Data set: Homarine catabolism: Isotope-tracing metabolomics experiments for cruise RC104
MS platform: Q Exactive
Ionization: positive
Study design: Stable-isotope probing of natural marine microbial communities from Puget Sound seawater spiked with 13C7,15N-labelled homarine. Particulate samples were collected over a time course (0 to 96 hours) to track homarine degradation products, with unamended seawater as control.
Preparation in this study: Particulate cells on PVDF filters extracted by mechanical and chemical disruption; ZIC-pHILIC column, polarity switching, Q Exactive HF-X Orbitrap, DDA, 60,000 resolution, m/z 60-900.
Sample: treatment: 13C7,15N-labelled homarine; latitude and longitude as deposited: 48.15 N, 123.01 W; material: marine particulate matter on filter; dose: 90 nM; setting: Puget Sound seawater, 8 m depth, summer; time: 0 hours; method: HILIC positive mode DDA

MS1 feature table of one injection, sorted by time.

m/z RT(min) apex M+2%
190.032 1.84 1.7e4 -
207.059 1.84 1.5e4 -
155.107 1.84 1.4e4 -
109.065 1.84 1.4e4 -
279.170 1.84 1.3e4 -
153.091 1.84 1.3e4 -
121.101 1.84 1.2e4 -
331.138 1.84 1.1e4 -
454.228 1.84 9.5e3 -
240.086 1.84 8.5e3 -
304.212 1.84 8.4e3 -
424.217 1.84 8.3e3 -
201.112 1.84 7.5e3 -
274.274 1.86 4.1e4 -
109.101 1.86 2.7e4 -
328.259 1.86 2.6e4 -
246.243 1.86 2.4e4 -
382.207 1.86 2.2e4 -
272.185 1.86 2.1e4 -
412.217 1.86 1.5e4 -
332.206 1.86 1.4e4 -
276.181 1.86 1.3e4 -
142.097 1.86 1.3e4 -
312.201 1.86 1.3e4 -
221.170 1.86 1.2e4 -
101.060 1.86 1.2e4 -
314.217 1.86 1.2e4 -
456.244 1.86 1.1e4 -
139.075 1.86 1.0e4 -
440.212 1.86 1.0e4 -
194.154 1.86 9.1e3 -
117.055 1.89 3.6e4 -
327.201 1.89 1.6e4 -
470.259 1.89 1.2e4 -
337.149 1.89 1.2e4 -
248.149 1.89 1.1e4 -
169.122 1.89 1.0e4 -
139.112 1.89 8.7e3 -
171.138 1.91 1.8e4 -
107.086 1.91 1.3e4 -
214.180 1.91 9.8e3 -
260.197 1.91 8.9e3 -
178.099 1.91 8.1e3 -
147.080 1.91 7.8e3 -
172.133 1.94 4.7e4 -
233.102 1.94 3.6e4 -
245.186 1.94 2.7e4 -
215.978 1.94 2.6e4 -
244.191 1.94 2.3e4 -
91.055 1.94 2.0e4 -
154.123 1.94 1.8e4 -
125.060 1.94 1.5e4 -
143.107 1.94 1.5e4 -
289.248 1.94 1.3e4 -
111.081 1.94 1.2e4 -
512.234 1.94 9.9e3 -
111.039 1.94 8.7e3 -
264.180 1.94 7.5e3 -
264.144 1.96 4.2e4 -
236.113 1.96 3.6e4 -
226.180 1.96 2.5e4 -
430.228 1.96 2.2e4 -
268.139 1.96 2.2e4 -
202.107 1.96 1.8e4 -
199.188 1.96 1.6e4 -
273.094 1.96 1.2e4 -
376.196 1.96 1.1e4 -
280.139 1.96 1.1e4 -
181.122 1.99 2.8e4 -
167.107 1.99 2.3e4 -
209.138 1.99 1.3e4 -
116.107 2.01 2.5e4 -
248.185 2.01 1.4e4 -
185.117 2.01 1.3e4 -
329.243 2.01 1.1e4 -
354.212 2.01 1.1e4 -
216.095 2.01 8.5e3 -
158.117 2.04 1.8e4 -
442.228 2.04 1.4e4 -
158.096 2.04 8.0e3 -
218.211 2.06 4.2e4 -
174.149 2.06 2.9e4 -
226.128 2.06 1.9e4 -
125.096 2.06 1.0e4 -
171.101 2.06 9.7e3 -
458.223 2.06 9.2e3 -
152.128 2.08 3.3e4 -
191.091 2.08 2.8e4 -
84.058 2.08 2.2e4 -
284.206 2.08 1.6e4 -
344.191 2.08 1.0e4 -
135.080 2.08 7.4e3 -
246.206 2.11 2.2e4 -
212.164 2.11 2.0e4 -
302.160 2.11 1.3e4 -
320.206 2.11 1.3e4 -
469.338 2.11 1.2e4 -
500.233 2.11 1.0e4 -
184.133 2.11 8.8e3 -
219.057 2.13 3.2e4 -
145.133 2.13 2.6e4 -
217.108 2.13 1.8e4 -
128.107 2.13 1.5e4 -
160.133 2.13 1.4e4 -
182.117 2.13 1.3e4 -
265.154 2.13 1.2e4 -
117.091 2.13 1.2e4 -
512.270 2.13 1.1e4 -
165.112 2.13 1.0e4 -
213.146 2.13 8.6e3 -
299.148 2.13 8.4e3 -
235.080 2.13 8.4e3 -
442.258 2.13 8.0e3 -
206.139 2.13 7.6e3 -
182.139 2.13 7.3e3 -
85.065 2.13 6.9e3 -
213.094 2.13 6.9e3 -
216.159 2.16 4.6e4 -
157.133 2.16 2.9e4 -
142.123 2.16 2.2e4 -
230.175 2.16 1.9e4 -
310.186 2.16 1.6e4 -
201.076 2.16 1.3e4 -
113.777 2.16 1.2e4 -
220.169 2.16 1.1e4 -
114.408 2.16 1.1e4 -
265.128 2.16 1.0e4 -
260.185 2.16 9.9e3 -
186.149 2.16 9.8e3 -
470.223 2.16 7.8e3 -
566.427 2.18 3.5e4 -
422.202 2.18 3.0e4 -
394.170 2.18 2.9e4 -
344.206 2.18 2.2e4 -
470.370 2.18 2.0e4 -
187.144 2.18 1.9e4 -
200.128 2.18 1.4e4 -
140.107 2.18 1.1e4 -
302.207 2.18 1.1e4 -
408.186 2.18 7.4e3 -
275.233 2.18 7.3e3 -
102.092 2.21 4.0e4 -
282.154 2.21 2.8e4 -
182.154 2.21 2.4e4 -
356.254 2.21 1.9e4 -
138.091 2.23 2.1e4 -
216.990 2.23 1.6e4 -
197.129 2.23 1.5e4 -
286.176 2.23 1.4e4 -
315.264 2.23 1.1e4 -
301.212 2.23 1.1e4 -
386.202 2.23 1.1e4 -
289.128 2.25 4.0e4 -
283.138 2.25 3.7e4 -
243.170 2.25 3.3e4 -
241.118 2.25 2.4e4 -
357.286 2.25 1.1e4 -
428.275 2.25 9.4e3 -
385.317 2.25 9.3e3 -
360.222 2.25 7.8e3 -
498.401 2.25 7.6e3 -
84.058 2.28 2.4e4 -
155.118 2.28 2.3e4 -
307.117 2.28 1.0e4 -
316.175 2.28 9.6e3 -
345.115 2.28 9.3e3 -
329.120 2.28 7.7e3 -
322.222 2.28 7.6e3 -
96.081 2.30 4.7e4 -
159.149 2.30 3.9e4 -
368.191 2.30 3.9e4 -
324.165 2.30 2.9e4 -
116.098 2.30 1.6e4 -
116.096 2.30 1.6e4 -
134.073 2.30 1.2e4 -
112.051 2.30 1.2e4 -
392.287 2.30 1.1e4 -
362.253 2.30 9.1e3 -
186.076 2.30 8.7e3 -
306.181 2.30 8.4e3 -
115.089 2.32 2.8e4 -
115.098 2.32 1.3e4 -
472.238 2.32 9.3e3 -
708.511 2.32 8.3e3 -
151.087 2.35 2.2e4 -
261.217 2.35 2.2e4 -
132.066 2.35 2.1e4 -
324.228 2.35 2.0e4 -
95.050 2.35 1.8e4 -
272.233 2.35 1.7e4 -
357.238 2.35 1.5e4 -
109.076 2.35 1.4e4 -
342.212 2.35 1.4e4 -
209.165 2.35 1.0e4 -
272.149 2.35 1.0e4 -
198.149 2.37 4.1e4 -
438.233 2.37 3.8e4 -
396.186 2.37 2.6e4 -
229.107 2.37 2.5e4 -
199.040 2.37 2.4e4 -
217.155 2.37 2.3e4 -
264.180 2.37 1.8e4 -
137.071 2.37 1.8e4 -
222.133 2.37 1.5e4 -
400.244 2.37 1.2e4 -
316.196 2.37 1.2e4 -
170.154 2.37 9.8e3 -
223.108 2.37 8.4e3 -
196.154 2.39 4.6e4 -
410.202 2.39 4.2e4 -
287.233 2.39 4.1e4 -
184.133 2.39 3.1e4 -
295.165 2.39 3.1e4 -
95.086 2.39 3.0e4 -
237.123 2.39 3.0e4 -
202.144 2.39 2.9e4 -
199.096 2.39 2.9e4 -
342.176 2.39 2.8e4 -
232.154 2.39 2.7e4 -
352.160 2.39 2.6e4 -
204.123 2.39 2.5e4 -
229.155 2.39 2.4e4 -
306.154 2.39 2.2e4 -
124.076 2.39 2.0e4 -
426.197 2.39 2.0e4 -
211.108 2.39 1.9e4 -
344.254 2.39 1.8e4 -
340.160 2.39 1.7e4 -
227.139 2.39 1.7e4 -
218.139 2.39 1.7e4 -
294.154 2.39 1.6e4 -
250.128 2.39 1.6e4 -
126.055 2.39 1.5e4 -
359.229 2.39 1.5e4 -
285.228 2.39 1.5e4 -
277.128 2.39 1.5e4 -
120.081 2.39 1.4e4 -
272.170 2.39 1.4e4 -
384.186 2.39 1.4e4 -
105.070 2.39 1.4e4 -
230.138 2.39 1.3e4 -
288.144 2.39 1.3e4 -
184.097 2.39 1.3e4 -
326.144 2.39 1.3e4 -
274.128 2.39 1.3e4 -
212.128 2.39 1.3e4 -
213.112 2.39 1.3e4 -
216.123 2.39 1.2e4 -
219.123 2.39 1.2e4 -
139.075 2.39 1.1e4 -
256.139 2.39 1.1e4 -
150.076 2.39 1.1e4 -
318.154 2.39 1.1e4 -
210.112 2.39 1.1e4 -
160.097 2.39 1.1e4 -
336.165 2.39 1.0e4 -
316.284 2.39 9.6e3 -
181.086 2.39 9.6e3 -
244.118 2.39 9.0e3 -
114.055 2.39 8.6e3 -
220.154 2.39 8.2e3 -
322.149 2.39 8.0e3 -
214.144 2.39 8.0e3 -
332.206 2.39 7.4e3 -
245.149 2.39 7.3e3 -
231.170 2.41 4.8e4 -
197.092 2.41 4.4e4 -
242.150 2.41 4.0e4 -
188.139 2.41 3.9e4 -
312.201 2.41 3.7e4 -
371.265 2.41 3.0e4 -
156.102 2.41 2.8e4 -
110.060 2.41 2.6e4 -
354.175 2.41 2.5e4 -
261.121 2.41 2.4e4 -
129.102 2.41 2.2e4 -
154.086 2.41 2.2e4 -
172.097 2.41 2.1e4 -
152.071 2.41 2.0e4 -
186.112 2.41 2.0e4 -
166.086 2.41 1.8e4 -
372.186 2.41 1.8e4 -
246.133 2.41 1.7e4 -
127.087 2.41 1.6e4 -
125.071 2.41 1.4e4 -
86.097 2.41 1.3e4 -
88.040 2.41 1.3e4 -
294.140 2.41 1.3e4 -
180.102 2.41 1.3e4 -
228.123 2.41 1.3e4 -
138.066 2.41 1.2e4 -
141.091 2.41 1.2e4 -
144.102 2.41 1.1e4 -
258.133 2.41 1.1e4 -
225.123 2.41 1.1e4 -
218.102 2.41 1.1e4 -
276.180 2.41 9.9e3 -
184.060 2.41 9.8e3 -
152.107 2.41 9.2e3 -
198.112 2.41 8.7e3 -
82.066 2.41 7.7e3 -
140.071 2.41 7.6e3 -
94.546 2.43 2.6e4 -
329.280 2.43 2.5e4 -
126.091 2.43 1.5e4 -
140.011 2.43 1.2e4 -
165.139 2.43 1.2e4 -
159.113 2.43 8.1e3 -
111.056 2.46 4.4e4 -
120.972 2.48 3.1e4 -
148.097 2.48 1.5e4 -
226.936 2.48 9.7e3 -
126.066 2.48 7.0e3 -
142.086 2.51 1.1e4 -
202.918 2.51 8.7e3 -
212.033 2.51 8.7e3 -
166.046 2.56 4.6e4 -
274.057 2.56 1.1e4 -
270.154 2.56 9.9e3 -
137.984 2.56 9.5e3 -
185.077 2.56 8.9e3 -
148.039 2.56 8.4e3 -
226.071 2.58 3.8e4 -
88.113 2.58 7.1e3 -
84.058 2.61 2.1e4 -
207.059 2.61 9.9e3 -
186.944 2.63 2.9e4 -
142.052 2.63 2.1e4 -
275.091 2.63 1.4e4 -
107.086 2.63 6.9e3 -
206.025 2.68 9.5e3 -
213.094 2.68 7.5e3 -
175.096 2.71 2.1e4 -
73.085 2.71 1.4e4 -
210.133 2.71 1.4e4 -
225.160 2.73 2.4e4 -
82.538 2.73 7.9e3 -
168.044 2.73 7.1e3 -
89.071 2.76 2.0e4 -
124.059 2.76 1.9e4 -
168.946 2.76 8.4e3 -
114.066 2.76 7.7e3 -
292.139 2.78 2.7e4 -
87.045 2.78 8.3e3 -
79.022 2.81 2.0e4 -
228.144 2.86 1.1e4 -
132.102 3.03 2.9e4 -
284.294 3.08 7.6e3 -
170.970 3.10 1.6e4 -
112.076 3.13 1.4e4 -
128.082 3.13 9.3e3 -
148.097 3.15 1.8e4 -
264.108 3.15 1.5e4 -
141.102 3.25 8.6e3 -
73.532 3.25 8.1e3 -
83.056 3.30 1.1e4 -
202.082 3.30 7.8e3 -
213.093 3.30 7.2e3 -
195.123 3.33 2.4e4 -
181.170 3.35 7.9e3 -
95.050 3.42 1.2e4 -
211.169 3.45 7.1e3 -
94.547 3.47 2.1e4 -
83.066 3.47 1.1e4 -
87.056 3.47 7.5e3 -
328.160 3.49 7.1e3 -
134.081 3.52 2.1e4 -
95.049 3.52 9.8e3 -
213.094 3.52 7.3e3 -
342.175 3.55 7.1e3 -
155.034 3.59 9.5e3 -
74.061 3.69 2.1e4 -
131.162 3.69 8.6e3 -
141.066 3.69 7.1e3 -
144.065 3.72 2.4e4 -
215.089 3.72 1.3e4 -
253.128 3.74 1.0e4 -
233.149 3.74 9.9e3 -
170.117 3.77 3.4e4 -
94.546 3.77 2.4e4 -
95.049 3.77 1.0e4 -
252.109 3.79 3.9e4 -
279.045 3.79 2.5e4 -
233.186 3.79 2.2e4 -
270.154 3.79 1.3e4 -
257.063 3.79 1.1e4 -
371.363 3.79 7.4e3 -
280.139 3.84 9.9e3 -
213.093 3.84 7.2e3 -
111.044 3.87 1.7e4 -
129.139 3.87 9.8e3 -
145.097 3.92 3.8e4 -
144.077 3.92 8.1e3 -
124.112 3.92 7.8e3 -
116.071 3.94 4.7e4 -
128.071 3.94 2.5e4 -
310.149 3.96 8.5e3 -
229.154 3.96 7.3e3 -
98.060 3.99 9.5e3 -
205.107 3.99 8.1e3 -
